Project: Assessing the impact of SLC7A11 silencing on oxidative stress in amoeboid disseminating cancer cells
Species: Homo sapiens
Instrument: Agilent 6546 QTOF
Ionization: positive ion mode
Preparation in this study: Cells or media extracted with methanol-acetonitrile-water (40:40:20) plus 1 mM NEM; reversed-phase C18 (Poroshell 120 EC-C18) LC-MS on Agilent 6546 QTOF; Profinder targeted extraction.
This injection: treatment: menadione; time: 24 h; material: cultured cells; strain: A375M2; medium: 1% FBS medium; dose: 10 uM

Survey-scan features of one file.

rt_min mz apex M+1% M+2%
0.15 532.436 7.3e4 29 -
0.20 214.916 1.8e5 4 2
0.20 198.939 6.6e4 18 16
0.20 140.916 4.2e4 - -
0.42 126.127 4.6e4 13 -
0.77 214.917 1.6e5 - -
0.78 118.920 9.2e4 - -
0.78 102.925 3.8e4 - -
0.90 218.938 6.1e4 - -
0.92 376.891 7.0e4 - -
0.92 246.933 5.7e4 4 -
1.47 352.933 1.4e5 4 3
1.50 176.970 8.1e5 2 -
1.50 550.874 6.4e4 8 7
1.52 140.949 1.1e5 - -
1.52 158.968 4.8e4 4 -
1.52 726.838 3.8e4 9 13
1.55 158.960 8.3e5 - -
1.55 176.979 5.0e4 - -
1.60 374.911 9.4e4 - -
1.75 198.952 2.4e5 - -
1.77 158.968 4.3e4 - -
1.82 742.805 4.0e4 - -
1.95 566.842 1.4e5 6 -
2.17 390.880 2.1e5 - -
2.23 220.934 3.9e4 - -
2.32 372.869 3.5e4 - -
2.48 428.827 3.6e4 - -
2.53 412.860 4.4e4 - -
2.60 118.920 9.0e4 - -
2.62 214.917 1.7e5 - -
2.63 196.906 1.5e5 2 -
2.72 374.902 1.2e5 16 19
2.75 396.872 6.2e4 34 32
2.75 146.164 4.6e4 12 -
2.77 180.929 1.6e5 - -
2.78 198.939 2.4e5 16 16
2.82 102.942 6.7e4 14 17
2.83 239.965 7.4e4 - -
2.85 110.958 5.7e4 - -
2.85 209.924 3.6e4 37 -
2.87 266.914 9.3e4 - -
2.87 110.008 5.0e4 16 16
2.88 182.961 7.7e4 - -
2.93 129.138 3.5e5 10 -
2.93 112.111 3.2e5 9 -
2.93 203.222 8.4e4 13 -
2.93 226.950 4.7e4 - -
2.97 286.879 6.7e4 - -
2.97 264.897 5.8e4 - -
2.97 354.866 3.9e4 - -
3.02 164.929 6.1e4 - -
3.02 186.911 4.6e4 - -
3.20 280.090 1.8e5 10 2
3.20 537.191 1.3e5 17 6
3.20 221.017 1.1e5 6 2
3.22 258.109 6.9e5 9 2
3.22 104.106 3.4e5 7 1
3.22 184.072 1.8e5 - -
3.22 124.999 1.1e5 3 2
3.23 166.062 5.4e4 9 -
3.27 214.005 6.6e4 7 -
3.30 118.085 5.2e4 7 -
3.32 164.929 4.1e4 - -
3.37 137.070 5.9e5 8 1
3.38 162.111 3.1e5 9 -
3.38 103.038 6.9e4 5 3
3.38 102.091 6.2e4 8 -
3.40 332.093 6.8e4 13 2
3.42 122.070 2.2e5 8 -
3.42 144.047 8.2e4 11 6
3.45 508.000 2.5e5 14 5
3.47 529.982 1.8e5 14 4
3.48 132.076 8.1e5 5 1
3.48 551.963 9.6e4 14 5
3.48 573.945 5.0e4 16 5
3.50 114.065 4.3e4 7 -
3.52 146.117 6.9e4 - -
3.53 271.211 6.6e5 14 1
3.55 197.127 3.1e5 13 -
3.55 254.185 3.0e5 17 2
3.55 112.111 8.4e4 8 -
3.55 112.050 7.5e4 5 -
3.55 129.138 6.4e4 9 -
3.55 183.112 5.9e4 13 -
3.55 428.034 5.7e4 15 -
3.55 200.138 5.1e4 13 -
3.55 369.247 4.7e4 19 -
3.55 450.016 4.0e4 16 -
3.55 346.039 3.9e4 14 -
3.57 664.112 3.3e5 25 6
3.57 328.269 1.6e5 23 3
3.57 136.061 1.2e5 5 -
3.57 686.094 1.2e5 28 7
3.57 564.047 7.2e4 21 5
3.57 123.054 6.6e4 7 -
3.57 155.080 5.9e4 8 -
3.57 484.273 4.9e4 29 -
3.57 542.065 4.0e4 18 -
3.58 396.258 2.3e6 24 4
